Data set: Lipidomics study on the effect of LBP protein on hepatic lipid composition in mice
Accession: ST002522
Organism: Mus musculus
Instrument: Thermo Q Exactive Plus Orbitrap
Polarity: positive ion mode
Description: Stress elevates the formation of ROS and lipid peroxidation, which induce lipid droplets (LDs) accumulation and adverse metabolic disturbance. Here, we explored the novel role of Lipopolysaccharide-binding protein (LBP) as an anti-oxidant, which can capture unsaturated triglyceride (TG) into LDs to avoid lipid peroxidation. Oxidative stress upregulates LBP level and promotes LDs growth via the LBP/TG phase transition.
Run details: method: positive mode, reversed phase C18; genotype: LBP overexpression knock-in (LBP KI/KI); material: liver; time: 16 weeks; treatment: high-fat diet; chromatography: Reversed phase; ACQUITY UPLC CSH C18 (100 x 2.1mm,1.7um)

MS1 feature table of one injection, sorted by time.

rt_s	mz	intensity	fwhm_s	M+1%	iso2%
628	938.5454	4.4e5	9	63	-
628	721.5115	2.9e5	8	-	-
628	1400.0848	2.3e5	8	-	-
628	329.2336	2.0e5	134	-	-
628	255.1599	1.8e5	17	-	-
630	701.4128	1.1e6	9	40	-
630	264.2413	1.8e5	23	-	-
630	227.2016	1.4e5	130	-	-
631	740.5238	1.2e6	7	-	-
632	636.5600	2.1e6	7	38	-
632	629.4576	1.8e6	5	43	-
632	337.2749	4.9e5	13	-	-
632	353.2699	2.1e5	67	-	-
632	528.5008	1.1e5	10	-	-
634	1554.1528	7.8e5	5	107	-
634	311.2591	5.1e5	12	-	-
634	874.4915	4.3e5	10	61	-
634	301.5470	4.1e5	5	-	-
634	573.4902	2.9e5	5	-	-
634	591.5013	2.8e5	12	-	-
634	568.5690	2.5e5	7	-	-
634	1578.1523	2.4e5	7	-	-
634	836.5348	2.1e5	5	-	-
634	511.4745	2.1e5	10	-	-
634	1193.2860	1.8e5	5	-	-
634	278.2206	1.7e5	19	-	-
634	223.1703	1.7e5	45	-	-
634	243.1238	1.5e5	33	-	-
634	225.2224	1.1e5	116	-	-
635	627.5382	2.0e6	7	40	12
635	774.6038	2.0e6	5	48	-
635	902.8216	1.9e6	5	59	-
635	869.6772	1.4e6	7	52	-
635	904.8357	1.4e6	5	45	25
635	850.7884	1.1e6	5	58	-
635	848.7741	1.1e6	5	56	-
635	733.6256	1.0e6	5	39	-
635	1580.0676	1.0e6	7	103	54
635	872.7734	1.0e6	5	-	-
635	900.8033	9.6e5	5	79	-
635	855.6637	9.2e5	5	59	-
635	820.6241	9.1e5	7	66	-
635	1558.5897	7.8e5	5	56	-
635	852.5087	6.7e5	8	-	-
635	788.0327	6.4e5	5	-	-
635	1574.0506	4.9e5	5	122	-
635	1569.5782	4.5e5	5	-	-
635	868.4825	4.2e5	7	52	-
635	822.4756	3.8e5	7	-	-
635	930.8496	3.4e5	7	-	-
635	926.8202	3.3e5	9	-	-
635	1190.2826	3.2e5	5	135	-
635	928.8340	3.0e5	7	-	-
635	735.5764	2.7e5	8	-	-
635	867.4768	2.5e5	5	-	-
635	949.5112	2.3e5	7	-	-
635	235.1703	2.2e5	49	-	-
635	1196.2911	1.9e5	5	104	-
635	750.5937	1.8e5	5	-	-
635	265.1810	1.8e5	117	-	-
635	241.2173	1.8e5	128	-	-
635	209.1539	1.6e5	12	-	-
635	295.2643	1.6e5	25	-	-
635	223.1337	1.6e5	19	-	-
635	288.2543	1.6e5	16	-	-
635	445.1223	1.5e5	8	-	-
635	280.2645	1.4e5	11	-	-
635	327.2181	1.1e5	113	-	-
635	297.2072	1.1e5	72	-	-
635	369.2653	9.2e4	11	-	-
636	824.6198	1.8e6	7	51	18
636	796.6249	1.3e6	5	47	-
636	1182.2984	4.2e5	5	102	-
636	816.5529	4.1e5	7	52	-
636	862.6368	4.0e5	7	65	-
636	890.4649	3.7e5	10	59	-
636	882.7627	3.6e5	23	-	-
636	1512.1041	2.8e5	5	-	-
636	219.1755	1.5e5	116	-	-
636	958.4508	1.5e5	7	-	-
636	236.1683	1.4e5	10	-	-
636	299.2229	1.3e5	56	-	-
636	329.2698	1.3e5	26	-	-
636	233.1910	1.2e5	22	-	-
636	856.5867	1.1e5	8	-	-
638	880.5095	6.4e5	10	58	-
638	910.4874	2.4e5	11	68	-
638	828.4964	2.3e5	7	-	-
638	942.4790	2.0e5	8	-	-
638	858.5159	1.7e5	8	-	-
638	436.3441	1.5e5	85	-	-
638	207.1025	9.1e4	8	-	-
639	718.5786	4.4e5	7	60	-
639	822.6393	3.1e5	8	-	-
639	533.4568	1.3e5	33	-	-
639	736.5467	7.3e4	16	-	-
640	655.4733	2.2e6	7	44	-
640	662.5764	1.1e6	8	46	-
640	748.5893	6.7e5	7	42	-
640	881.7597	5.4e5	18	-	-
640	879.7450	5.0e5	18	46	-
640	609.4559	3.5e5	36	41	-
640	617.5172	2.6e5	8	-	-
640	877.7303	1.7e5	12	-	-
640	232.1171	1.2e5	8	-	-
640	857.7598	9.5e4	38	-	-
642	858.6019	2.4e6	7	56	19
642	1504.8919	5.6e5	7	79	-
642	848.7735	5.3e5	5	-	-
642	900.8041	4.6e5	7	-	-
642	874.5762	3.6e5	5	-	-
642	897.7326	1.9e5	20	-	-
642	508.5840	1.8e5	7	-	-
642	907.7755	1.5e5	13	-	-
642	883.7710	1.5e5	49	-	-
643	1482.9105	6.8e5	7	67	41
643	871.6714	6.5e5	8	50	-
643	1624.2327	4.9e5	4	-	-
643	425.7869	4.9e5	7	46	-
643	971.5908	4.4e5	5	-	-
643	892.5604	4.4e5	7	37	54
643	896.5717	4.3e5	7	82	-
643	912.5444	4.3e5	5	-	-
643	970.5795	4.0e5	7	-	-
643	954.5515	4.0e5	7	-	-
643	932.5707	3.6e5	7	76	-
643	964.5612	2.8e5	5	-	-
643	980.5353	2.0e5	7	-	-
643	824.7727	1.9e5	8	-	-
643	281.1758	1.6e5	26	-	-
645	203.1517	2.1e6	7	14	-
645	835.1035	1.7e6	5	26	-
645	203.1578	1.2e6	7	15	-
645	203.4024	1.1e6	7	-	-
645	745.6242	8.4e5	7	45	-
645	794.6101	7.1e5	7	50	-
645	856.6572	5.8e5	8	53	-
645	203.4085	5.7e5	7	-	-
645	823.6085	5.4e5	5	-	-
645	870.6730	3.8e5	7	-	-
645	208.6470	3.7e5	5	-	-
645	919.5789	3.2e5	5	49	-
645	767.6081	2.5e5	5	-	-
645	208.8982	1.6e5	5	-	-
645	1501.9495	1.3e5	5	-	-
645	209.1183	1.3e5	82	-	-
645	328.2489	1.2e5	66	-	-
645	546.4027	1.1e5	26	-	-
645	464.3758	8.6e4	38	-	-
645	339.3466	8.5e4	36	-	-
645	255.1966	8.5e4	37	-	-
645	205.1234	7.8e4	15	-	-
645	298.2752	7.6e4	40	-	-
646	1478.8754	1.8e6	7	93	38
646	1473.9205	9.2e5	7	87	41
646	728.9517	3.4e5	5	63	-
646	1556.1671	3.4e5	5	-	-
646	835.2864	2.1e5	7	-	-
646	1580.1625	1.9e5	12	-	-
646	1167.7318	1.6e5	5	157	-
646	294.2157	1.1e5	7	-	-
646	225.1860	1.0e5	89	-	-
646	341.2337	1.0e5	102	-	-
646	295.1917	8.6e4	103	-	-
646	373.9644	7.4e4	14	-	-
647	776.5625	1.8e6	7	57	-
647	788.5213	1.2e6	7	49	-
647	796.5853	6.1e5	7	55	-
647	761.9247	5.7e5	8	74	-
647	798.5446	3.6e5	5	75	-
647	747.9252	3.4e5	5	57	-
647	603.5379	3.0e5	7	50	-
647	850.4936	1.8e5	5	-	-
647	782.5102	1.7e5	7	-	-
647	828.5100	1.4e5	7	-	-
647	537.5375	1.3e5	12	-	-
647	828.5545	8.8e4	8	-	-
649	720.5939	2.0e6	7	43	10
649	752.5625	1.6e6	7	44	15
649	846.6020	6.1e5	7	51	-
649	742.5762	3.6e5	6	-	-
649	540.5377	3.6e5	7	-	-
649	774.5465	3.0e5	5	-	-
649	856.5103	2.6e5	8	-	-
649	822.6026	2.0e5	7	-	-
649	886.4877	1.5e5	7	-	-
650	452.4846	4.2e5	7	47	-
651	613.4838	1.6e6	7	46	-
651	629.4580	4.4e5	5	-	-
653	608.5286	1.1e6	7	39	-
653	768.5927	2.8e5	7	53	-
653	1253.8167	1.6e5	6	-	-
653	637.5628	1.0e5	7	-	-
653	502.3772	9.7e4	27	-	-
653	399.3277	7.4e4	12	-	-
654	1072.3131	6.2e5	5	87	91
654	778.5764	3.8e5	16	51	-
654	700.5652	2.4e5	6	-	-
654	385.2753	1.7e5	5	-	-
654	366.1998	7.9e4	25	-	-
